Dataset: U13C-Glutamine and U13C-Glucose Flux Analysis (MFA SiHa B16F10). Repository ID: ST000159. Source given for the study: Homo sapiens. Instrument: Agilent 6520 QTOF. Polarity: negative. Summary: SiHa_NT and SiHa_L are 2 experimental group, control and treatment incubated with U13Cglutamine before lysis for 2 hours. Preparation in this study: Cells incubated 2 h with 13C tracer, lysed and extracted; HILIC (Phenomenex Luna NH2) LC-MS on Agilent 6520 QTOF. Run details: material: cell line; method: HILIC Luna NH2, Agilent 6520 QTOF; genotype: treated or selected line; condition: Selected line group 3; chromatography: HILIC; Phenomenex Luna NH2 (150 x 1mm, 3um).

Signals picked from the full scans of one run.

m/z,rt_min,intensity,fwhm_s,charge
741.477,3.13,1.2e3,16,-
341.198,3.13,1.1e3,12,-
397.226,3.15,3.7e3,17,1
834.580,3.15,1.4e3,25,-
805.519,3.15,1.4e3,17,-
807.530,3.15,1.3e3,15,1
281.105,3.15,1.2e3,19,-
468.306,3.15,1.2e3,25,-
526.293,3.16,2.9e3,18,-
660.844,3.16,2.4e3,13,-
208.073,3.16,1.4e3,11,-
524.278,3.18,3.4e3,18,1
502.292,3.18,3.2e3,19,-
474.360,3.18,2.6e3,15,1
845.532,3.18,2.1e3,22,1
662.839,3.18,1.5e3,13,-
349.203,3.18,1.4e3,8,-
691.456,3.18,1.3e3,11,-
439.284,3.18,1.3e3,6,-
827.539,3.18,1.0e3,27,-
493.335,3.18,1.0e3,15,-
558.212,3.18,1.0e3,18,-
732.497,3.20,1.7e3,14,-
506.322,3.20,1.7e3,22,-
446.327,3.20,1.6e3,12,-
778.528,3.20,1.3e3,9,-
649.387,3.20,1.1e3,21,-
781.529,3.20,1.1e3,6,-
757.510,3.21,2.9e3,12,-
365.162,3.21,2.1e3,14,-
666.468,3.21,1.2e3,17,-
152.000,3.21,1.2e3,9,-
677.416,3.21,1.2e3,20,-
492.345,3.23,2.5e3,15,-
836.544,3.23,1.9e3,27,1
527.300,3.23,1.3e3,19,-
503.291,3.23,1.3e3,21,-
245.095,3.23,1.2e3,13,-
767.490,3.25,2.6e3,23,1
151.060,3.25,2.2e3,84,-
